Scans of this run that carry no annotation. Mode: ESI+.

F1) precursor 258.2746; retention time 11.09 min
- 132.142 (20)
- 149.864 (20)
- 159.099 (18)
- 227.078 (16)
- 228.995 (13)
- 239.151 (15)
- 240.143 (14)
- 240.273 (19)
- 241.159 (12)
- 256.167 (13)
- 256.300 (100)
- 258.278 (43)

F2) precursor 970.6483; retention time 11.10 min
- 158.961 (12)
- 226.952 (61)
- 265.959 (13)
- 362.922 (13)
- 430.921 (15)
- 480.513 (24)
- 481.516 (14)
- 482.521 (14)
- 494.562 (100)
- 495.566 (27)
- 496.576 (14)
- 502.480 (13)
- 522.600 (14)
- 702.857 (20)
- 770.853 (15)
- 838.839 (19)
- 913.686 (13)
- 970.656 (52)

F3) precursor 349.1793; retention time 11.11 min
- 107.967 (5)
- 129.985 (6)
- 136.113 (6)
- 213.010 (5)
- 216.923 (4)
- 218.169 (13)
- 281.260 (5)
- 310.944 (5)
- 347.127 (9)
- 347.171 (5)
- 349.184 (100)

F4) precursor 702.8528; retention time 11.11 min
- 158.963 (24)
- 180.132 (9)
- 226.952 (100)
- 227.957 (9)
- 257.111 (19)
- 304.155 (9)
- 362.928 (22)
- 391.312 (9)
- 430.914 (68)
- 434.274 (10)
- 498.900 (20)
- 499.904 (15)
- 559.856 (9)
- 636.942 (9)
- 669.459 (9)
- 669.495 (13)
- 669.958 (12)
- 699.415 (12)

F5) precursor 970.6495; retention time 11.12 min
- 158.962 (27)
- 209.044 (12)
- 226.951 (67)
- 362.927 (25)
- 382.189 (12)
- 430.913 (19)
- 441.288 (14)
- 480.516 (22)
- 482.523 (15)
- 494.567 (100)
- 495.570 (59)
- 496.547 (18)
- 522.597 (19)
- 523.595 (14)
- 566.906 (15)
- 702.867 (23)
- 911.835 (11)
- 970.656 (25)

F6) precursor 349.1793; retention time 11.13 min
- 149.017 (6)
- 203.138 (6)
- 214.083 (5)
- 218.173 (6)
- 264.228 (7)
- 267.248 (5)
- 281.908 (7)
- 303.154 (7)
- 347.128 (7)
- 347.180 (15)
- 347.294 (5)
- 349.182 (100)

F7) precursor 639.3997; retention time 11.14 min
- 108.083 (9)
- 140.112 (9)
- 158.967 (13)
- 159.003 (12)
- 232.974 (15)
- 282.322 (11)
- 283.258 (13)
- 292.964 (10)
- 364.924 (10)
- 368.946 (11)
- 432.952 (10)
- 447.917 (10)
- 498.905 (11)
- 504.936 (9)
- 597.498 (15)
- 636.644 (11)
- 637.665 (9)
- 639.406 (100)

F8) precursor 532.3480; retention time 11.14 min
- 107.987 (25)
- 226.951 (100)
- 242.007 (32)
- 243.945 (23)
- 244.938 (27)
- 260.897 (24)
- 381.917 (24)
- 397.001 (23)
- 404.259 (22)
- 443.470 (26)
- 457.331 (26)
- 466.205 (23)
- 497.825 (25)
- 529.315 (27)
- 529.556 (63)
- 529.758 (26)
- 529.814 (25)
- 530.298 (25)

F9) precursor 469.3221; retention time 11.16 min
- 109.090 (9)
- 116.054 (14)
- 117.057 (10)
- 172.114 (39)
- 173.122 (9)
- 188.985 (8)
- 227.255 (8)
- 265.967 (22)
- 268.959 (9)
- 393.334 (8)
- 397.287 (8)
- 427.286 (11)
- 466.319 (14)
- 466.543 (14)
- 467.200 (13)
- 467.247 (8)
- 467.529 (16)
- 469.327 (100)

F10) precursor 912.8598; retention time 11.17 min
- 129.994 (9)
- 217.104 (9)
- 226.951 (31)
- 365.898 (9)
- 372.356 (9)
- 440.955 (8)
- 447.899 (13)
- 482.524 (9)
- 494.564 (100)
- 495.567 (52)
- 502.989 (9)
- 507.130 (8)
- 532.322 (8)
- 633.371 (8)
- 702.847 (12)
- 745.482 (9)
- 857.611 (9)
- 909.628 (13)

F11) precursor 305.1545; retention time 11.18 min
- 119.020 (4)
- 149.020 (4)
- 210.878 (4)
- 212.229 (4)
- 235.143 (5)
- 270.181 (5)
- 300.347 (4)
- 303.103 (11)
- 303.138 (8)
- 303.187 (5)
- 305.159 (100)

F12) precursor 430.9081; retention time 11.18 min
- 158.963 (23)
- 172.169 (6)
- 204.087 (7)
- 221.137 (7)
- 226.951 (100)
- 226.991 (9)
- 259.914 (6)
- 294.928 (7)
- 295.100 (7)
- 311.297 (27)
- 362.922 (18)
- 374.271 (9)
- 393.291 (6)
- 427.310 (7)
- 428.239 (8)
- 428.284 (13)
- 429.165 (7)
- 429.317 (32)

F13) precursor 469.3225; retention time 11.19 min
- 126.122 (20)
- 128.143 (24)
- 129.990 (19)
- 172.115 (73)
- 217.104 (33)
- 226.951 (30)
- 259.118 (23)
- 265.957 (100)
- 269.266 (23)
- 276.160 (24)
- 399.193 (21)
- 427.277 (41)
- 453.395 (23)
- 466.338 (51)
- 466.496 (38)
- 466.532 (37)
- 467.231 (35)
- 467.312 (39)

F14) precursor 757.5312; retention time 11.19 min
- 158.964 (36)
- 200.952 (40)
- 218.185 (42)
- 226.949 (100)
- 233.173 (41)
- 243.949 (40)
- 253.065 (38)
- 273.130 (44)
- 292.978 (44)
- 362.926 (64)
- 430.913 (83)
- 437.182 (39)
- 447.907 (46)
- 482.921 (54)
- 515.898 (41)
- 608.901 (38)
- 755.461 (87)
- 755.670 (72)

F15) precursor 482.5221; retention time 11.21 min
- 240.277 (5)
- 243.946 (6)
- 254.281 (14)
- 255.293 (5)
- 256.265 (6)
- 258.283 (8)
- 259.126 (5)
- 275.163 (5)
- 281.935 (4)
- 284.294 (8)
- 314.086 (7)
- 378.898 (4)
- 414.981 (5)
- 441.296 (33)
- 442.302 (10)
- 464.518 (8)
- 480.514 (99)
- 482.529 (100)

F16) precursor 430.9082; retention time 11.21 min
- 158.966 (18)
- 221.149 (7)
- 223.137 (10)
- 226.952 (100)
- 226.994 (6)
- 227.957 (6)
- 228.950 (9)
- 252.878 (7)
- 286.043 (7)
- 293.237 (7)
- 294.937 (6)
- 303.910 (7)
- 311.297 (17)
- 345.150 (6)
- 365.138 (9)
- 428.278 (11)
- 429.320 (35)
- 429.394 (7)

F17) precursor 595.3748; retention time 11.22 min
- 111.045 (37)
- 156.992 (49)
- 158.965 (43)
- 174.081 (42)
- 226.952 (100)
- 242.921 (39)
- 256.965 (42)
- 265.251 (39)
- 268.310 (62)
- 338.355 (44)
- 355.070 (38)
- 362.925 (64)
- 430.901 (40)
- 492.545 (43)
- 515.095 (40)
- 525.286 (62)
- 525.846 (50)
- 558.560 (56)

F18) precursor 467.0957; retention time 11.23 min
- 122.096 (31)
- 127.153 (32)
- 141.137 (32)
- 172.115 (55)
- 243.939 (43)
- 265.962 (58)
- 268.274 (35)
- 270.976 (34)
- 408.439 (36)
- 419.311 (45)
- 427.280 (54)
- 427.330 (35)
- 445.118 (50)
- 459.300 (32)
- 463.276 (100)
- 464.256 (35)
- 464.303 (54)
- 465.237 (61)

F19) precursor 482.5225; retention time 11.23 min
- 150.127 (4)
- 221.131 (5)
- 226.252 (8)
- 228.230 (7)
- 237.033 (5)
- 254.283 (9)
- 256.265 (16)
- 258.277 (7)
- 265.968 (5)
- 283.332 (5)
- 304.122 (5)
- 415.187 (4)
- 433.930 (5)
- 438.456 (6)
- 441.299 (39)
- 442.299 (20)
- 480.513 (67)
- 482.528 (100)

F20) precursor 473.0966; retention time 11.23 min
- 116.056 (10)
- 135.006 (8)
- 172.117 (32)
- 173.118 (13)
- 174.085 (9)
- 200.952 (9)
- 245.106 (9)
- 266.985 (8)
- 268.026 (9)
- 395.215 (10)
- 406.176 (8)
- 406.326 (8)
- 453.323 (8)
- 470.100 (15)
- 470.338 (39)
- 471.105 (100)
- 471.293 (21)
- 471.329 (29)

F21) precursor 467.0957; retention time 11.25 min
- 172.122 (7)
- 195.121 (4)
- 200.098 (5)
- 204.087 (5)
- 224.130 (4)
- 242.295 (4)
- 243.945 (4)
- 256.260 (4)
- 265.963 (19)
- 312.976 (4)
- 350.733 (4)
- 432.095 (4)
- 447.936 (4)
- 463.774 (9)
- 464.234 (4)
- 464.309 (4)
- 465.241 (6)
- 467.102 (100)

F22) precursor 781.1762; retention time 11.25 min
- 122.103 (35)
- 158.967 (47)
- 176.034 (34)
- 226.948 (100)
- 296.082 (34)
- 297.337 (28)
- 357.154 (31)
- 371.108 (39)
- 371.205 (29)
- 460.119 (36)
- 494.542 (40)
- 495.545 (31)
- 569.503 (33)
- 649.393 (28)
- 690.974 (32)
- 777.558 (28)
- 778.565 (41)
- 779.423 (29)

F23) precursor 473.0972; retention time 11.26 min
- 116.052 (9)
- 172.115 (28)
- 173.113 (10)
- 205.080 (6)
- 213.010 (7)
- 226.949 (9)
- 249.076 (6)
- 265.960 (10)
- 317.917 (8)
- 337.132 (8)
- 470.106 (9)
- 470.240 (6)
- 470.331 (31)
- 470.406 (10)
- 470.443 (10)
- 471.103 (100)
- 471.337 (10)
- 473.104 (52)

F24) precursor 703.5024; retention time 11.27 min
- 158.965 (27)
- 226.953 (47)
- 265.961 (12)
- 362.926 (45)
- 401.943 (16)
- 430.915 (100)
- 431.915 (21)
- 479.261 (42)
- 480.271 (12)
- 498.901 (29)
- 517.313 (14)
- 566.885 (12)
- 591.386 (84)
- 592.394 (61)
- 593.395 (20)
- 634.883 (14)
- 647.448 (13)
- 699.997 (16)

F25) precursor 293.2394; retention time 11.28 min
- 73.935 (6)
- 90.972 (8)
- 102.093 (17)
- 125.114 (8)
- 140.107 (14)
- 142.120 (20)
- 147.058 (6)
- 149.025 (12)
- 156.928 (6)
- 158.965 (36)
- 160.134 (100)
- 214.232 (6)
- 226.951 (19)
- 237.134 (7)
- 273.216 (18)
- 274.224 (10)
- 291.144 (7)
- 291.189 (6)

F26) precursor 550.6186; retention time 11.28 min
- 108.079 (61)
- 130.159 (59)
- 158.971 (72)
- 221.143 (63)
- 226.954 (61)
- 243.946 (80)
- 254.289 (54)
- 283.273 (55)
- 298.348 (57)
- 300.303 (71)
- 350.938 (62)
- 355.242 (62)
- 465.244 (63)
- 481.264 (87)
- 492.543 (100)
- 520.574 (59)
- 548.581 (85)
- 548.659 (88)

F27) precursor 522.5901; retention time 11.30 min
- 150.130 (1)
- 184.889 (1)
- 254.285 (1)
- 270.320 (1)
- 271.317 (1)
- 362.223 (1)
- 405.328 (1)
- 455.261 (1)
- 455.310 (1)
- 478.533 (1)
- 518.524 (1)
- 519.311 (1)
- 519.438 (1)
- 519.820 (1)
- 520.582 (2)
- 522.598 (100)

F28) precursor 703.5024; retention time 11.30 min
- 158.964 (5)
- 226.951 (14)
- 362.922 (3)
- 401.942 (2)
- 430.910 (7)
- 431.915 (3)
- 461.246 (4)
- 479.263 (13)
- 480.262 (6)
- 498.895 (3)
- 535.332 (2)
- 551.319 (2)
- 591.386 (27)
- 592.390 (16)
- 593.392 (4)
- 620.417 (2)
- 699.496 (3)
- 703.512 (100)

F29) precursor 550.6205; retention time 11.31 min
- 177.089 (39)
- 183.103 (40)
- 226.945 (37)
- 257.281 (39)
- 296.336 (42)
- 298.349 (58)
- 311.306 (35)
- 338.344 (38)
- 399.190 (36)
- 464.517 (83)
- 481.264 (93)
- 523.270 (36)
- 535.339 (39)
- 543.901 (39)
- 547.164 (41)
- 548.331 (46)
- 548.574 (73)
- 548.612 (100)

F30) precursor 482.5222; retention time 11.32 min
- 188.067 (4)
- 224.792 (5)
- 226.254 (4)
- 231.084 (4)
- 243.942 (6)
- 254.285 (16)
- 258.251 (4)
- 260.283 (4)
- 279.109 (4)
- 287.242 (4)
- 324.325 (4)
- 441.299 (34)
- 442.298 (10)
- 443.305 (4)
- 464.524 (10)
- 465.515 (5)
- 480.512 (25)
- 482.528 (100)

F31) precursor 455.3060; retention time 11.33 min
- 188.100 (8)
- 218.920 (8)
- 253.055 (7)
- 289.100 (9)
- 314.089 (7)
- 329.099 (7)
- 371.164 (13)
- 380.433 (10)
- 385.169 (8)
- 390.191 (7)
- 413.286 (11)
- 441.323 (7)
- 452.294 (11)
- 452.509 (7)
- 453.244 (8)
- 453.295 (16)
- 453.800 (13)
- 455.310 (100)

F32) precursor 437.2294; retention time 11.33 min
- 129.989 (7)
- 136.111 (8)
- 149.029 (7)
- 215.220 (8)
- 226.946 (7)
- 238.054 (9)
- 252.878 (13)
- 267.303 (8)
- 300.934 (8)
- 301.980 (9)
- 302.181 (7)
- 320.867 (9)
- 371.169 (7)
- 394.934 (9)
- 434.226 (8)
- 434.365 (7)
- 435.273 (8)
- 437.235 (100)

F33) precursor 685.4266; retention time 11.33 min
- 107.965 (10)
- 150.125 (33)
- 158.962 (19)
- 175.048 (10)
- 181.054 (11)
- 197.967 (11)
- 214.153 (24)
- 226.952 (21)
- 241.091 (10)
- 243.944 (21)
- 253.067 (15)
- 327.141 (11)
- 362.950 (12)
- 413.482 (13)
- 677.802 (11)
- 682.634 (11)
- 683.433 (100)
- 685.435 (59)

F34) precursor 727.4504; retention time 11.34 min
- 179.073 (19)
- 244.922 (18)
- 252.873 (37)
- 253.965 (18)
- 286.959 (20)
- 305.170 (20)
- 320.860 (18)
- 327.142 (35)
- 439.310 (19)
- 456.834 (25)
- 642.352 (19)
- 663.378 (18)
- 667.516 (18)
- 685.438 (100)
- 686.437 (49)
- 724.682 (18)
- 725.191 (18)
- 725.569 (19)

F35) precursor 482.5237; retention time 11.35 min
- 102.089 (4)
- 243.942 (4)
- 254.281 (5)
- 258.283 (7)
- 268.301 (4)
- 279.204 (4)
- 294.950 (5)
- 413.243 (4)
- 417.305 (5)
- 437.298 (4)
- 439.252 (5)
- 441.101 (4)
- 441.295 (19)
- 442.300 (10)
- 479.520 (4)
- 480.509 (21)
- 480.546 (14)
- 482.528 (100)

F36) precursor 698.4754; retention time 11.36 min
- 132.990 (21)
- 158.964 (34)
- 207.060 (25)
- 226.952 (81)
- 253.072 (62)
- 254.071 (22)
- 265.963 (22)
- 311.293 (55)
- 362.928 (53)
- 430.914 (53)
- 498.899 (39)
- 535.321 (24)
- 551.403 (34)
- 566.881 (49)
- 591.386 (100)
- 681.527 (39)
- 695.422 (22)
- 696.782 (22)

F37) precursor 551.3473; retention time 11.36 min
- 122.096 (19)
- 179.062 (11)
- 254.286 (33)
- 266.295 (12)
- 282.313 (26)
- 283.323 (20)
- 296.328 (12)
- 298.347 (16)
- 299.345 (13)
- 371.145 (11)
- 464.516 (14)
- 481.258 (27)
- 482.257 (19)
- 492.557 (12)
- 519.824 (11)
- 543.421 (12)
- 549.353 (19)
- 551.352 (100)

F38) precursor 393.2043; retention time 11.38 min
- 107.967 (6)
- 150.125 (6)
- 216.920 (5)
- 226.950 (10)
- 255.012 (6)
- 256.955 (5)
- 257.070 (5)
- 259.113 (5)
- 317.162 (5)
- 322.361 (5)
- 323.122 (6)
- 324.985 (5)
- 353.029 (6)
- 377.268 (5)
- 377.388 (5)
- 391.127 (5)
- 391.302 (9)
- 393.209 (100)

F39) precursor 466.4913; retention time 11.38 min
- 149.020 (10)
- 175.959 (8)
- 187.181 (6)
- 200.205 (6)
- 242.248 (12)
- 243.249 (7)
- 256.177 (7)
- 265.962 (18)
- 270.276 (10)
- 294.940 (7)
- 310.348 (7)
- 330.194 (9)
- 463.295 (13)
- 463.777 (14)
- 464.278 (7)
- 464.319 (19)
- 464.775 (12)
- 466.497 (100)

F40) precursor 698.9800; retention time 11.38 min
- 158.965 (15)
- 226.949 (59)
- 227.951 (15)
- 235.064 (15)
- 311.294 (23)
- 312.301 (19)
- 362.925 (18)
- 425.134 (15)
- 430.914 (36)
- 479.259 (15)
- 551.391 (20)
- 566.889 (28)
- 591.386 (91)
- 592.388 (16)
- 696.367 (14)
- 696.507 (21)
- 697.409 (19)
- 698.983 (100)

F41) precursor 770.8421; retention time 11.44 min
- 158.968 (21)
- 226.952 (100)
- 227.964 (12)
- 294.935 (15)
- 362.927 (28)
- 430.909 (27)
- 498.895 (20)
- 499.924 (12)
- 566.891 (30)
- 605.899 (12)
- 634.876 (21)
- 701.439 (11)
- 702.862 (31)
- 703.510 (70)
- 704.516 (33)
- 705.511 (11)
- 767.518 (14)
- 770.850 (11)

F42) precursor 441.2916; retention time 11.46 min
- 123.112 (31)
- 158.956 (24)
- 196.974 (25)
- 197.966 (30)
- 259.083 (25)
- 275.106 (32)
- 287.330 (31)
- 304.969 (28)
- 308.950 (26)
- 315.155 (89)
- 329.174 (26)
- 371.161 (79)
- 403.291 (25)
- 429.942 (29)
- 438.240 (98)
- 439.148 (29)
- 439.229 (100)
- 439.289 (27)

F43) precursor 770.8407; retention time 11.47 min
- 157.124 (11)
- 158.963 (37)
- 226.950 (100)
- 305.170 (11)
- 362.161 (10)
- 362.923 (28)
- 366.911 (9)
- 430.911 (40)
- 498.902 (56)
- 566.890 (21)
- 591.386 (13)
- 634.879 (19)
- 673.322 (9)
- 703.513 (32)
- 704.515 (37)
- 705.516 (17)
- 729.350 (9)
- 768.157 (12)

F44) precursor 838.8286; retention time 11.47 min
- 158.962 (26)
- 226.952 (100)
- 265.960 (14)
- 294.938 (20)
- 362.929 (26)
- 403.071 (12)
- 430.911 (21)
- 471.328 (13)
- 566.886 (23)
- 583.883 (16)
- 634.873 (12)
- 694.493 (12)
- 702.865 (28)
- 703.504 (16)
- 704.533 (15)
- 770.846 (13)
- 771.484 (18)
- 836.513 (12)

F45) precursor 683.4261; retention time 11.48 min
- 150.127 (51)
- 159.976 (10)
- 181.049 (10)
- 226.951 (33)
- 243.942 (10)
- 247.170 (11)
- 253.066 (11)
- 265.960 (11)
- 307.120 (11)
- 330.186 (10)
- 355.178 (10)
- 379.901 (10)
- 379.931 (18)
- 408.897 (10)
- 495.346 (14)
- 613.343 (15)
- 681.482 (12)
- 683.430 (100)

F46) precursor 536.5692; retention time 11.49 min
- 116.109 (2)
- 200.951 (2)
- 265.964 (2)
- 282.276 (2)
- 284.296 (10)
- 285.297 (2)
- 341.404 (1)
- 414.219 (1)
- 469.312 (2)
- 492.552 (3)
- 494.533 (2)
- 532.898 (1)
- 533.353 (2)
- 533.431 (1)
- 533.548 (3)
- 533.816 (2)
- 534.562 (3)
- 536.577 (100)

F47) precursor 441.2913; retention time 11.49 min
- 167.012 (44)
- 243.946 (33)
- 260.091 (39)
- 309.035 (46)
- 315.163 (46)
- 316.149 (37)
- 334.042 (52)
- 340.144 (35)
- 371.160 (85)
- 372.163 (36)
- 438.234 (100)
- 438.455 (71)
- 438.931 (34)
- 439.144 (34)
- 439.217 (35)
- 439.283 (39)
- 439.457 (60)
- 439.749 (53)

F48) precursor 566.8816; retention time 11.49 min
- 126.129 (12)
- 158.964 (42)
- 226.951 (100)
- 282.317 (23)
- 284.295 (15)
- 294.938 (24)
- 362.929 (69)
- 363.927 (16)
- 379.301 (12)
- 430.919 (55)
- 464.517 (20)
- 520.580 (18)
- 527.432 (15)
- 563.841 (20)
- 564.608 (32)
- 565.209 (14)
- 565.314 (12)
- 565.369 (15)

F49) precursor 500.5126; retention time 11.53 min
- 158.963 (22)
- 217.104 (8)
- 226.951 (100)
- 294.941 (16)
- 341.193 (7)
- 354.125 (9)
- 362.923 (19)
- 430.916 (8)
- 443.299 (7)
- 457.121 (9)
- 458.274 (7)
- 464.462 (6)
- 466.487 (7)
- 485.334 (6)
- 496.571 (7)
- 497.571 (11)
- 498.256 (8)
- 500.517 (36)

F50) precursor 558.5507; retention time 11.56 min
- 134.999 (64)
- 176.063 (54)
- 203.068 (52)
- 218.929 (53)
- 380.786 (56)
- 385.230 (58)
- 419.093 (57)
- 423.128 (56)
- 427.355 (57)
- 455.325 (54)
- 458.720 (56)
- 477.331 (53)
- 503.297 (60)
- 516.510 (62)
- 520.319 (60)
- 521.814 (53)
- 555.454 (100)
- 556.532 (79)

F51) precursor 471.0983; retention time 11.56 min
- 116.054 (19)
- 138.075 (7)
- 172.114 (43)
- 195.990 (7)
- 200.947 (11)
- 226.961 (7)
- 265.966 (16)
- 270.986 (8)
- 336.936 (6)
- 336.988 (6)
- 392.246 (8)
- 403.126 (6)
- 467.497 (7)
- 468.500 (15)
- 468.802 (6)
- 469.326 (24)
- 469.389 (9)
- 471.104 (100)

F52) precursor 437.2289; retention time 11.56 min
- 129.989 (81)
- 200.199 (66)
- 229.052 (73)
- 243.949 (71)
- 270.321 (68)
- 279.085 (66)
- 284.819 (100)
- 286.302 (78)
- 300.968 (76)
- 302.960 (66)
- 320.855 (95)
- 337.385 (59)
- 351.158 (68)
- 371.175 (63)
- 371.247 (92)
- 372.152 (68)
- 420.206 (64)
- 435.249 (61)

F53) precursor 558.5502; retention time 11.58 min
- 90.977 (44)
- 158.966 (51)
- 216.920 (81)
- 226.951 (100)
- 270.981 (43)
- 302.210 (45)
- 352.805 (46)
- 352.898 (47)
- 453.930 (44)
- 455.309 (43)
- 493.241 (49)
- 497.982 (46)
- 554.356 (46)
- 555.298 (49)
- 555.833 (45)
- 556.314 (47)
- 556.359 (54)
- 556.558 (62)

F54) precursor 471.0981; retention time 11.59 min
- 116.053 (23)
- 141.130 (7)
- 167.151 (8)
- 172.116 (27)
- 174.115 (8)
- 198.960 (7)
- 226.951 (7)
- 256.063 (9)
- 265.962 (29)
- 272.292 (7)
- 301.083 (8)
- 468.323 (8)
- 468.502 (8)
- 469.245 (11)
- 469.327 (32)
- 469.387 (12)
- 469.514 (11)
- 471.105 (100)

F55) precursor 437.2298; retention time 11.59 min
- 150.027 (6)
- 183.095 (5)
- 184.891 (6)
- 221.135 (6)
- 226.946 (5)
- 238.110 (7)
- 286.306 (5)
- 300.968 (9)
- 301.145 (5)
- 358.144 (6)
- 371.160 (9)
- 372.159 (7)
- 397.272 (7)
- 419.237 (5)
- 434.221 (7)
- 435.203 (8)
- 435.241 (6)
- 437.236 (100)

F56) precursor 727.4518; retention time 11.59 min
- 150.127 (7)
- 158.961 (6)
- 215.092 (6)
- 226.951 (6)
- 248.989 (7)
- 282.949 (6)
- 294.944 (6)
- 300.979 (6)
- 379.927 (6)
- 388.852 (6)
- 430.905 (6)
- 521.910 (5)
- 602.398 (6)
- 651.882 (6)
- 685.435 (100)
- 686.439 (63)
- 687.442 (18)
- 725.668 (6)

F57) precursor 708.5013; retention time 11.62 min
- 158.960 (11)
- 226.950 (25)
- 265.960 (12)
- 383.139 (13)
- 439.201 (40)
- 440.208 (11)
- 481.262 (10)
- 495.266 (100)
- 496.268 (24)
- 497.274 (15)
- 551.328 (58)
- 552.333 (22)
- 608.392 (13)
- 663.454 (52)
- 664.459 (25)
- 665.456 (24)
- 705.521 (12)
- 708.510 (61)

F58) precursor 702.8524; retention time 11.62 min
- 158.965 (26)
- 163.076 (13)
- 166.151 (12)
- 184.888 (12)
- 226.952 (64)
- 325.320 (12)
- 362.925 (33)
- 430.914 (100)
- 495.270 (24)
- 498.901 (23)
- 499.893 (14)
- 551.339 (20)
- 591.385 (27)
- 592.388 (13)
- 663.452 (38)
- 698.991 (24)
- 699.480 (22)
- 700.627 (15)

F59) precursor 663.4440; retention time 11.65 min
- 158.962 (11)
- 159.969 (9)
- 204.092 (9)
- 212.244 (9)
- 226.951 (21)
- 327.077 (12)
- 339.370 (8)
- 362.930 (16)
- 383.142 (22)
- 430.910 (9)
- 439.203 (55)
- 440.210 (9)
- 450.257 (8)
- 495.266 (100)
- 496.270 (26)
- 607.388 (42)
- 608.393 (10)
- 661.450 (9)

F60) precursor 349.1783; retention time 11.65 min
- 141.163 (7)
- 142.119 (5)
- 160.127 (7)
- 197.206 (8)
- 203.988 (6)
- 210.985 (6)
- 226.952 (7)
- 265.973 (9)
- 281.271 (5)
- 347.127 (8)
- 347.165 (5)
- 349.183 (100)

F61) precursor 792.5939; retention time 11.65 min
- 90.978 (4)
- 129.048 (4)
- 130.159 (100)
- 131.161 (10)
- 136.112 (43)
- 191.180 (5)
- 197.970 (4)
- 226.950 (7)
- 243.938 (6)
- 295.997 (4)
- 438.777 (4)
- 463.785 (4)
- 464.295 (4)
- 498.896 (6)
- 685.430 (4)
- 757.507 (4)
- 789.434 (5)
- 792.603 (30)

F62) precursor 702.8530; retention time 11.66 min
- 158.964 (40)
- 161.012 (11)
- 226.952 (100)
- 331.113 (12)
- 362.926 (24)
- 369.903 (12)
- 430.913 (100)
- 479.261 (17)
- 495.264 (65)
- 498.898 (22)
- 551.335 (44)
- 566.891 (27)
- 591.382 (14)
- 592.390 (15)
- 634.910 (11)
- 656.406 (16)
- 663.453 (62)
- 685.439 (17)

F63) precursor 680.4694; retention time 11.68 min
- 226.952 (6)
- 362.918 (3)
- 379.925 (4)
- 383.141 (7)
- 439.202 (32)
- 440.205 (10)
- 495.264 (100)
- 496.268 (34)
- 497.273 (5)
- 551.329 (36)
- 552.329 (19)
- 607.394 (11)
- 608.388 (4)
- 663.453 (95)
- 664.455 (51)
- 665.460 (11)
- 677.414 (4)
- 678.485 (3)

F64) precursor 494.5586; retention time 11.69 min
- 122.101 (2)
- 143.084 (1)
- 158.972 (3)
- 188.875 (2)
- 200.101 (2)
- 226.950 (10)
- 240.918 (1)
- 270.316 (3)
- 271.318 (1)
- 294.948 (2)
- 362.924 (3)
- 414.396 (1)
- 425.139 (2)
- 455.135 (2)
- 456.313 (2)
- 463.279 (2)
- 492.265 (2)
- 494.565 (100)

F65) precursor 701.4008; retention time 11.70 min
- 158.965 (40)
- 226.950 (61)
- 242.930 (12)
- 271.117 (9)
- 362.925 (18)
- 430.914 (48)
- 498.902 (29)
- 506.991 (9)
- 566.886 (17)
- 591.379 (23)
- 592.377 (9)
- 593.394 (9)
- 685.440 (26)
- 686.441 (9)
- 698.484 (19)
- 698.996 (23)
- 699.473 (27)
- 701.409 (100)

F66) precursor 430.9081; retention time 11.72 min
- 122.852 (6)
- 127.146 (6)
- 133.084 (7)
- 150.125 (10)
- 158.965 (26)
- 226.952 (100)
- 227.952 (10)
- 273.123 (5)
- 277.969 (9)
- 294.933 (6)
- 311.302 (9)
- 312.302 (7)
- 362.931 (8)
- 365.187 (6)
- 384.286 (6)
- 416.255 (6)
- 429.286 (8)
- 429.328 (17)

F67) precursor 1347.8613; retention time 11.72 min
- 158.964 (2)
- 226.952 (6)
- 298.027 (2)
- 362.932 (2)
- 444.314 (2)
- 583.879 (2)
- 655.555 (2)
- 657.814 (2)
- 663.454 (3)
- 665.462 (2)
- 685.332 (2)
- 685.435 (100)
- 686.441 (51)
- 687.365 (2)
- 687.439 (10)
- 940.799 (2)
- 1009.231 (2)
- 1112.807 (2)

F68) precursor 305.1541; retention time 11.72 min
- 118.938 (4)
- 149.020 (4)
- 150.930 (5)
- 219.958 (4)
- 303.142 (7)
- 305.158 (100)

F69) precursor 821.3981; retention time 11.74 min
- 156.139 (10)
- 157.082 (7)
- 158.961 (11)
- 159.157 (9)
- 162.128 (18)
- 163.126 (15)
- 163.800 (7)
- 164.144 (10)
- 226.950 (26)
- 300.969 (11)
- 378.890 (8)
- 430.915 (9)
- 488.331 (13)
- 498.936 (8)
- 685.436 (100)
- 686.440 (40)
- 687.443 (19)
- 817.514 (8)

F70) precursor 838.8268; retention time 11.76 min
- 173.078 (100)
- 174.081 (11)
- 175.123 (11)
- 176.127 (6)
- 226.950 (65)
- 283.259 (8)
- 294.933 (7)
- 362.923 (8)
- 430.907 (11)
- 469.924 (7)
- 510.338 (9)
- 566.890 (21)
- 567.885 (7)
- 634.877 (15)
- 685.435 (15)
- 686.437 (7)
- 702.860 (23)
- 838.834 (7)

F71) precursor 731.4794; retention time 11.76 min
- 158.961 (2)
- 226.954 (3)
- 430.912 (5)
- 495.259 (3)
- 551.322 (3)
- 663.449 (3)
- 664.445 (2)
- 685.431 (7)
- 686.437 (100)
- 687.440 (49)
- 688.445 (17)
- 689.447 (3)
- 727.448 (2)
- 727.504 (4)
- 728.010 (6)
- 728.468 (3)
- 729.448 (3)
- 731.484 (2)

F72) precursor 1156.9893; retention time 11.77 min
- 206.044 (10)
- 226.949 (38)
- 227.957 (10)
- 311.930 (12)
- 327.198 (9)
- 489.278 (9)
- 494.564 (100)
- 495.123 (13)
- 495.566 (31)
- 496.560 (15)
- 498.566 (9)
- 498.904 (17)
- 685.428 (13)
- 686.441 (19)
- 848.776 (15)
- 924.883 (9)
- 1072.415 (9)
- 1156.999 (11)

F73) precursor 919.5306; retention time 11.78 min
- 226.954 (22)
- 243.942 (16)
- 255.148 (13)
- 255.182 (12)
- 257.099 (100)
- 257.168 (11)
- 259.081 (18)
- 261.131 (21)
- 265.961 (22)
- 362.925 (20)
- 388.848 (11)
- 447.899 (13)
- 515.876 (15)
- 609.400 (12)
- 685.426 (19)
- 787.832 (17)
- 857.604 (17)
- 917.615 (24)

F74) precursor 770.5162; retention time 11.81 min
- 108.080 (100)
- 109.087 (8)
- 129.987 (9)
- 158.962 (15)
- 226.950 (48)
- 265.967 (11)
- 294.936 (18)
- 362.927 (15)
- 430.915 (15)
- 437.182 (8)
- 441.260 (8)
- 498.903 (28)
- 566.888 (22)
- 634.879 (24)
- 683.472 (8)
- 702.868 (9)
- 703.867 (8)
- 728.341 (10)

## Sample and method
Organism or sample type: Cyanobacteria
Instrument: maXis
Preparation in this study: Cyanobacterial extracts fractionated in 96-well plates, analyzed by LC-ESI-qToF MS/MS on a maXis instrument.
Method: LC-ESI-qToF MS/MS, maXis
Project: Cyanobacteria
Repository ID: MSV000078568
